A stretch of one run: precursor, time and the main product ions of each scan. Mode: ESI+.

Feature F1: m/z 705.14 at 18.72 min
659.296  100 | 641.380  89 | 376.282  28 | 292.067  18 | 544.491  17 | 338.305  13 | 526.246  13 | 378.462  9 | 394.002  9 | 589.967  8
359.176  8 | 687.401  7 | 358.150  7 | 334.209  7 | 404.321  6 | 360.260  6 | 556.014  5 | 305.104  5

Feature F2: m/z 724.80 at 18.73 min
385.393  100 | 706.023  94 | 370.248  90 | 610.299  77 | 707.137  65 | 625.380  61 | 354.029  38 | 639.263  38 | 307.375  37 | 372.204  36
666.566  35 | 519.755  34 | 378.341  32 | 452.191  28 | 376.267  26 | 530.282  25 | 384.360  23 | 552.014  22

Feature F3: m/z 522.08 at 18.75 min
359.124  100 | 292.122  98 | 376.161  42 | 193.087  20 | 503.813  13 | 378.379  10 | 385.372  9 | 377.282  8 | 274.203  6 | 450.384  6
504.488  6 | 301.897  5 | 306.035  3 | 384.184  3 | 275.160  3 | 476.233  3 | 380.469  3 | 319.908  2

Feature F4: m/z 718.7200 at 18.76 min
583.036  100 | 671.404  92 | 581.930  89 | 701.494  84 | 362.206  74 | 379.370  66 | 549.521  65 | 592.464  53 | 588.235  51 | 653.953  46
603.466  37 | 313.135  36 | 357.946  35 | 654.579  34 | 547.001  32 | 698.373  29 | 533.416  29 | 673.479  23

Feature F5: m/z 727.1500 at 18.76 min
302.203  100 | 374.253  87 | 372.237  63 | 709.347  49 | 416.298  47 | 394.241  34 | 708.132  29 | 398.271  28 | 373.153  23 | 371.281  22
355.316  22 | 359.386  15 | 378.310  13 | 612.575  13 | 611.255  13 | 474.327  12 | 292.254  12 | 235.999  12

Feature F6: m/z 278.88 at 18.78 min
235.252  100 | 260.097  94 | 148.852  57 | 222.248  52 | 241.225  50 | 205.167  44 | 260.810  39 | 200.795  39 | 255.151  33 | 145.045  25
190.768  25 | 167.106  21 | 220.135  18 | 159.164  18 | 255.949  17 | 105.078  17 | 249.807  16 | 85.006  16

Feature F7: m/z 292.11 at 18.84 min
207.183  100 | 274.166  56 | 86.118  47 | 264.208  4 | 138.130  4 | 189.117  3 | 141.155  2

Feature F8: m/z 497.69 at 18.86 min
395.103  100 | 382.179  84 | 479.254  74 | 461.294  61 | 478.540  50 | 393.800  41 | 259.789  39 | 453.792  33 | 239.198  30 | 335.973  26
269.165  26 | 343.121  25 | 354.158  21 | 412.083  21 | 360.033  21 | 434.264  21 | 396.013  19 | 480.246  18

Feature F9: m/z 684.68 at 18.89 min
428.878  100 | 666.330  49 | 354.916  34 | 446.469  31 | 570.296  22 | 215.062  16 | 397.326  14 | 500.836  14 | 641.452  13 | 597.233  13
460.439  13 | 384.117  13 | 527.326  13 | 433.733  12 | 430.434  12 | 613.712  12 | 357.373  12 | 264.211  12

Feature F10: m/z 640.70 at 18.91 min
622.281  100 | 399.455  82 | 283.289  79 | 608.405  72 | 543.102  66 | 575.472  66 | 541.518  55 | 384.430  52 | 605.330  47 | 621.555  42
486.210  42 | 365.398  37 | 320.390  35 | 501.372  27 | 582.347  24 | 254.089  23 | 224.047  22 | 573.078  21

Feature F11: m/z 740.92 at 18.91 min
612.125  100 | 722.138  100 | 488.732  73 | 681.316  58 | 535.691  55 | 373.801  49 | 613.975  44 | 406.016  39 | 500.523  39 | 523.929  38
438.720  38 | 717.533  34 | 683.507  30 | 457.672  29 | 571.890  29 | 390.363  28 | 576.755  28 | 712.332  23

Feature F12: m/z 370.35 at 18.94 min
336.122  100 | 324.886  54 | 352.220  51 | 365.154  30 | 332.338  30 | 274.042  26 | 326.222  23 | 254.871  21 | 310.276  17 | 157.090  16
170.132  15 | 164.156  15 | 362.820  14 | 256.744  14 | 262.292  11 | 206.949  11 | 314.272  8 | 273.070  8

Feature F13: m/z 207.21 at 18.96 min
189.093  100 | 135.082  51 | 123.164  33 | 137.123  25 | 121.164  17 | 149.150  16 | 133.092  12 | 147.191  11 | 151.100  11 | 111.123  10
109.138  9 | 107.115  9 | 165.036  7 | 124.892  3 | 97.063  2

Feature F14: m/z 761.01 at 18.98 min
376.147  100 | 390.167  83 | 278.167  61 | 359.262  59 | 292.114  31 | 360.399  31 | 631.331  29 | 322.227  28 | 742.196  28 | 723.935  23
547.359  21 | 407.388  20 | 358.291  19 | 408.197  18 | 725.719  16 | 528.867  16 | 378.336  15 | 379.228  14

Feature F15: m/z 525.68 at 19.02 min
507.098  100 | 451.506  92 | 360.013  80 | 504.752  65 | 507.895  64 | 338.324  60 | 339.043  55 | 516.898  52 | 453.281  51 | 491.224  39
319.044  34 | 434.398  33 | 362.361  31 | 405.452  31 | 295.368  30 | 506.238  26 | 292.085  26 | 294.313  24

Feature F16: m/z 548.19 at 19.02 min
446.301  100 | 488.217  60 | 530.348  37 | 513.325  28 | 347.172  13 | 445.680  12 | 376.072  9 | 394.151  7 | 476.196  4 | 512.682  3

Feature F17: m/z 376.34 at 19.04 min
152.134  100 | 208.137  82 | 176.001  13 | 190.080  9 | 358.115  3

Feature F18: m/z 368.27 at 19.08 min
256.174  100 | 225.080  74 | 116.120  57 | 226.149  35 | 210.088  31 | 350.146  11 | 308.232  7 | 198.042  7 | 228.084  7 | 222.253  6
235.137  6 | 322.257  6 | 182.186  5 | 207.218  3 | 208.793  2 | 216.210  2 | 336.403  2

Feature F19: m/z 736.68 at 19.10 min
498.372  100 | 474.402  52 | 480.302  50 | 456.400  29 | 481.509  19 | 400.035  16 | 499.500  16 | 718.405  13 | 236.036  10 | 717.380  10
594.590  9 | 457.368  9 | 531.957  7 | 571.993  7 | 700.762  7 | 475.738  6 | 454.419  6 | 568.296  5

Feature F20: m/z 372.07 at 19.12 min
338.194  100 | 354.317  59 | 259.116  17 | 226.263  17 | 256.021  11 | 116.071  10 | 336.219  7 | 114.135  6 | 228.218  5 | 344.234  4
339.419  4 | 244.230  4 | 238.160  4 | 302.966  3 | 184.180  3 | 197.791  2 | 171.020  2 | 283.250  2

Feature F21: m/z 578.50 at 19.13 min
338.137  100 | 241.154  38 | 339.296  14 | 176.132  7 | 560.496  6 | 394.134  4 | 378.327  4 | 492.350  3 | 242.158  3 | 393.283  2
506.500  2

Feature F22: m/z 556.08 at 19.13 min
484.356  100 | 536.879  70 | 538.391  69 | 537.705  40 | 407.434  30 | 520.271  27 | 546.512  25 | 408.994  24 | 367.259  23 | 325.045  20
370.100  19 | 426.121  18 | 316.093  17 | 337.864  16 | 496.449  15 | 292.335  12 | 483.322  12 | 492.017  11

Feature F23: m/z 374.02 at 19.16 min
259.204  100 | 339.059  69 | 356.028  61 | 355.161  59 | 365.208  32 | 277.067  23 | 283.105  23 | 256.155  15 | 340.067  14 | 232.217  12
319.745  10 | 344.356  9 | 170.923  8 | 245.031  8 | 227.774  7 | 356.712  6 | 311.931  6 | 316.971  4

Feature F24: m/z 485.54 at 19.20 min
439.036  100 | 467.437  38 | 358.889  32 | 416.376  25 | 172.220  23 | 439.792  22 | 449.685  19 | 353.274  16 | 451.461  16 | 440.449  15
339.422  13 | 414.796  11 | 169.797  6 | 212.106  4

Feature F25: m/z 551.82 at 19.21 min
533.416  100 | 448.388  89 | 353.329  50 | 534.569  50 | 505.570  46 | 287.113  41 | 415.987  37 | 449.357  30 | 271.267  26 | 390.043  23
213.789  20 | 408.166  19 | 426.332  18 | 199.148  18 | 318.928  18 | 516.269  18 | 478.899  18 | 364.177  17

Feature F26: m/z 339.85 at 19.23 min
321.181  100 | 116.127  66 | 293.114  66 | 224.109  20 | 322.313  16 | 114.047  13 | 198.119  13 | 276.203  12 | 131.143  12 | 199.058  12
241.196  11 | 167.124  11 | 168.190  11 | 223.030  9 | 207.090  9 | 170.129  6 | 177.077  5 | 253.214  5

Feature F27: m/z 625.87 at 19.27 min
340.410  100 | 607.176  100 | 312.368  47 | 351.178  46 | 311.246  45 | 425.248  31 | 369.159  27 | 608.189  16 | 497.323  16 | 490.812  13
330.237  13 | 379.267  11 | 387.436  10 | 342.385  10 | 561.696  9 | 318.343  9 | 426.415  9 | 498.207  8

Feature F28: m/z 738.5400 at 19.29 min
499.295  100 | 719.520  90 | 457.484  72 | 617.712  71 | 398.263  56 | 474.725  55 | 721.518  47 | 498.483  42 | 384.195  41 | 720.421  35
481.427  32 | 601.747  30 | 641.500  24 | 579.866  23 | 576.670  21 | 692.510  20 | 322.095  19 | 385.112  19

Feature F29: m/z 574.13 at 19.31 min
376.171  100 | 292.216  79 | 359.001  68 | 274.115  15 | 193.058  10 | 378.179  7 | 360.218  6 | 556.367  5 | 288.174  3 | 261.161  2

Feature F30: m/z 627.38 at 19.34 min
608.293  100 | 342.403  34 | 498.410  29 | 609.283  26 | 352.388  24 | 369.242  20 | 426.389  17 | 497.178  17 | 583.466  17 | 424.918  13
491.867  10 | 506.058  9 | 370.197  9 | 305.343  8 | 333.000  7 | 372.721  6 | 533.403  6 | 485.451  6

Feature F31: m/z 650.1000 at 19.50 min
359.145  100 | 292.227  74 | 376.294  69 | 632.229  52 | 548.226  47 | 394.208  44 | 377.318  44 | 360.291  32 | 378.249  30 | 631.235  26
344.208  19 | 274.205  18 | 325.740  16 | 522.240  14 | 615.623  13 | 504.212  13 | 614.911  12 | 362.110  12

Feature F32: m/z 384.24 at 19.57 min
366.032  100 | 188.122  85 | 293.971  65 | 160.131  11 | 266.033  10

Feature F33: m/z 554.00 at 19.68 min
535.005  100 | 534.299  18 | 355.259  17 | 339.143  14 | 338.193  13 | 354.129  11 | 337.237  7 | 336.308  4

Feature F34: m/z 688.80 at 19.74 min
671.327  100 | 356.424  34 | 644.900  11 | 574.333  11 | 503.486  8 | 616.572  8 | 653.222  6 | 680.125  6 | 552.133  6 | 415.737  6
431.322  5 | 432.079  4 | 332.098  4 | 519.393  4 | 670.263  4 | 539.667  4 | 354.392  4 | 603.612  3

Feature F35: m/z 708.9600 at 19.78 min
690.379  100 | 514.033  92 | 562.359  67 | 470.140  62 | 527.369  61 | 474.460  58 | 691.348  54 | 664.605  39 | 592.075  38 | 655.307  37
578.274  31 | 259.167  30 | 556.423  29 | 658.069  28 | 446.721  27 | 395.240  26 | 530.601  25 | 280.243  25

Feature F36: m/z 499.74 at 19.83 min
465.425  100 | 336.019  83 | 225.151  69 | 338.667  67 | 226.803  64 | 480.959  59 | 430.218  45 | 463.711  44 | 363.404  39 | 240.146  38
458.730  36 | 481.590  28 | 339.672  26 | 403.008  22 | 291.960  21 | 417.481  16 | 157.157  16 | 462.284  16

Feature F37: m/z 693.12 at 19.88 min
675.347  100 | 338.108  67 | 578.204  56 | 320.295  18 | 556.671  14 | 674.683  13 | 674.021  10 | 446.463  9 | 522.797  9 | 430.195  8
649.482  8 | 564.017  8 | 522.062  7 | 432.265  7 | 322.208  6 | 657.073  6 | 529.718  6 | 538.622  5

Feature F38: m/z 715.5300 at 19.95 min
547.251  100 | 618.323  82 | 697.362  70 | 376.125  63 | 544.275  46 | 360.178  37 | 358.214  24 | 619.462  23 | 548.337  19 | 698.377  18
362.198  17 | 378.214  17 | 377.268  11 | 600.440  10 | 556.288  10 | 601.407  9 | 344.192  9 | 450.229  9

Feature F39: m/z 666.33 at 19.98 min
516.302  100 | 648.397  85 | 325.228  30 | 191.052  28 | 592.202  28 | 624.280  25 | 649.308  24 | 625.169  23 | 610.162  22 | 457.395  21
576.376  15 | 589.334  13 | 232.164  12 | 647.747  11 | 382.269  11 | 536.570  11 | 486.358  10 | 394.211  9

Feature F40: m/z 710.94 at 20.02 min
472.373  100 | 474.467  85 | 454.470  52 | 456.531  39 | 473.718  38 | 455.490  24 | 236.095  20 | 692.478  19 | 674.300  16 | 457.531  15
596.410  14 | 475.397  14 | 376.297  12 | 693.308  10 | 412.448  9 | 542.724  8 | 595.797  8 | 479.991  7

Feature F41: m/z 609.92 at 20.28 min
355.092  100 | 284.932  15 | 592.300  14 | 576.616  12 | 370.897  9 | 238.070  8 | 372.891  8 | 591.299  7 | 422.651  7 | 371.721  7
466.701  5 | 269.081  5 | 564.335  5 | 378.691  5 | 541.631  4 | 507.265  4 | 539.724  3 | 461.079  3

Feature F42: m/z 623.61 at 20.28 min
607.295  100 | 565.613  52 | 577.602  22 | 477.318  19 | 359.877  19 | 320.024  17 | 537.012  15 | 604.620  13 | 525.491  13 | 257.210  12
435.205  12 | 566.291  10 | 348.275  10 | 271.251  10 | 431.228  8 | 461.964  8 | 452.148  7 | 348.979  6

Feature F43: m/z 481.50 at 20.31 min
462.866  100 | 396.299  66 | 437.043  48 | 354.989  32 | 284.933  25 | 339.128  24 | 458.355  24 | 384.290  24 | 337.302  22 | 286.821  21
433.089  21 | 234.897  18 | 439.652  16 | 178.156  15 | 444.824  14 | 277.078  10 | 367.321  7 | 432.227  6

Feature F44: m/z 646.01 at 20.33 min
292.010  100 | 359.065  36 | 376.372  36 | 288.267  14 | 274.238  12 | 628.518  12 | 627.859  11 | 302.233  8 | 546.163  8 | 528.630  7
374.453  6 | 610.413  6 | 462.139  6 | 276.289  5 | 573.456  4 | 602.549  4 | 584.076  4 | 544.792  4

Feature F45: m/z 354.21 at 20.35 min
193.225  100 | 336.152  60 | 208.124  17 | 240.140  16 | 116.101  14 | 223.074  6 | 114.086  5 | 322.383  5 | 222.196  3 | 252.071  3
195.237  2 | 198.066  2

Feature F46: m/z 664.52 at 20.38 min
392.036  100 | 619.041  84 | 591.201  73 | 518.414  50 | 590.277  49 | 618.369  47 | 376.401  45 | 360.207  39 | 373.148  38 | 629.230  33
361.849  33 | 551.431  33 | 562.076  31 | 424.767  31 | 646.833  30 | 560.951  28 | 523.299  27 | 559.775  25

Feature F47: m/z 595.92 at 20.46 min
340.348  100 | 312.390  72 | 283.237  71 | 549.270  9 | 577.069  7 | 578.453  6 | 330.386  6 | 322.104  5 | 179.014  5 | 377.080  4
568.060  3 | 349.678  3 | 559.511  3 | 268.026  3 | 510.146  3 | 344.398  3 | 347.328  2 | 493.838  2

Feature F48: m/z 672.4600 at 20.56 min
653.079  100 | 556.205  76 | 332.242  62 | 538.271  45 | 653.995  45 | 345.279  31 | 262.073  30 | 322.100  26 | 346.428  25 | 350.411  24
527.210  22 | 446.338  22 | 461.504  19 | 640.908  17 | 467.045  16 | 613.552  15 | 473.304  14 | 535.782  14

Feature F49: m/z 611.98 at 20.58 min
510.221  100 | 354.891  61 | 356.007  49 | 377.031  24 | 356.951  21 | 284.729  19 | 371.451  12 | 593.808  11 | 509.016  10 | 372.417  9
526.355  9 | 492.322  9 | 469.899  9 | 593.164  8 | 395.850  8 | 373.204  8 | 577.290  7 | 538.537  6

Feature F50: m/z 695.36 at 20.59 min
374.272  100 | 362.124  92 | 356.121  61 | 344.287  35 | 676.238  24 | 372.084  9 | 579.265  6 | 677.579  5 | 578.124  5 | 219.146  4
598.176  3 | 658.001  3 | 277.261  3 | 321.179  2

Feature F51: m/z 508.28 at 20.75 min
448.184  100 | 354.137  60 | 210.158  43 | 490.126  35 | 363.196  26 | 336.151  19 | 378.191  18 | 348.121  15 | 362.253  13 | 270.245  12
276.330  11 | 345.195  7 | 489.158  6 | 321.832  5 | 308.239  4 | 422.495  4 | 336.964  3 | 193.243  3

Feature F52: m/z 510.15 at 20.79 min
492.257  100 | 377.108  77 | 396.165  53 | 449.193  50 | 394.995  48 | 474.215  48 | 491.595  43 | 378.257  27 | 353.894  17 | 355.004  15
211.215  14 | 207.242  12 | 210.204  11 | 359.126  9 | 338.170  9 | 448.467  9 | 379.305  8 | 337.121  8

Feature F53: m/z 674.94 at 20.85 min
657.260  100 | 322.289  57 | 354.225  50 | 276.200  47 | 336.115  34 | 656.582  33 | 573.167  10 | 537.874  9 | 559.855  7 | 303.715  7
304.378  6 | 470.167  5 | 657.923  5 | 193.118  5 | 560.484  5 | 578.183  5 | 208.067  4 | 641.008  3

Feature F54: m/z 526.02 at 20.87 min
384.406  100 | 506.932  73 | 489.398  63 | 508.110  62 | 509.375  46 | 490.188  38 | 453.113  28 | 337.953  27 | 398.926  23 | 483.458  21
336.278  20 | 368.322  20 | 516.094  17 | 337.140  16 | 288.138  16 | 362.899  16 | 434.197  14 | 351.207  14

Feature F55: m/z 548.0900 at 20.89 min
292.128  100 | 359.069  80 | 530.193  42 | 360.116  15 | 376.185  14 | 274.165  14 | 278.109  14 | 193.094  12 | 432.303  9 | 420.270  9
362.230  7 | 378.398  7 | 388.124  7 | 529.310  5 | 361.147  2 | 342.234  2 | 446.185  2 | 394.175  2

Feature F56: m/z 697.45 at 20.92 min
358.246  100 | 529.255  50 | 600.375  22 | 362.209  17 | 679.545  10 | 678.769  10 | 582.420  7 | 359.359  7 | 344.284  7 | 530.153  4
473.238  4 | 680.289  4 | 376.224  4 | 601.495  4 | 460.463  3 | 374.229  3 | 612.401  2

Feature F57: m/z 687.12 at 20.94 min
376.162  100 | 292.101  38 | 394.046  31 | 378.348  27 | 358.202  15 | 360.324  15 | 359.056  12 | 334.297  12 | 669.337  11 | 618.414  11
668.303  9 | 641.468  9 | 274.057  9 | 445.214  6 | 261.228  5 | 279.139  4 | 332.884  4 | 362.188  4

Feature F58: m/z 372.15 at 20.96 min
354.212  100 | 283.266  72 | 338.337  48 | 344.234  20 | 336.294  20 | 259.071  14 | 326.217  11 | 255.745  10 | 260.279  7 | 275.173  6
165.846  4 | 114.070  4 | 291.939  4 | 325.317  3 | 355.216  3 | 252.068  3 | 109.032  3 | 297.270  2

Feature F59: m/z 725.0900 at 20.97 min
500.653  100 | 706.874  80 | 666.476  67 | 610.316  49 | 470.332  46 | 482.500  46 | 488.520  43 | 460.477  42 | 640.393  38 | 688.539  35
469.527  34 | 389.956  32 | 486.330  32 | 489.530  30 | 487.357  30 | 369.019  26 | 353.309  25 | 468.676  25

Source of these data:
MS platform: LTQ Advantage Max spectrometer
Sample: method: LTQ Advantage Max; run type: standard
Dataset: Cyanobacteria, secondary metabolites
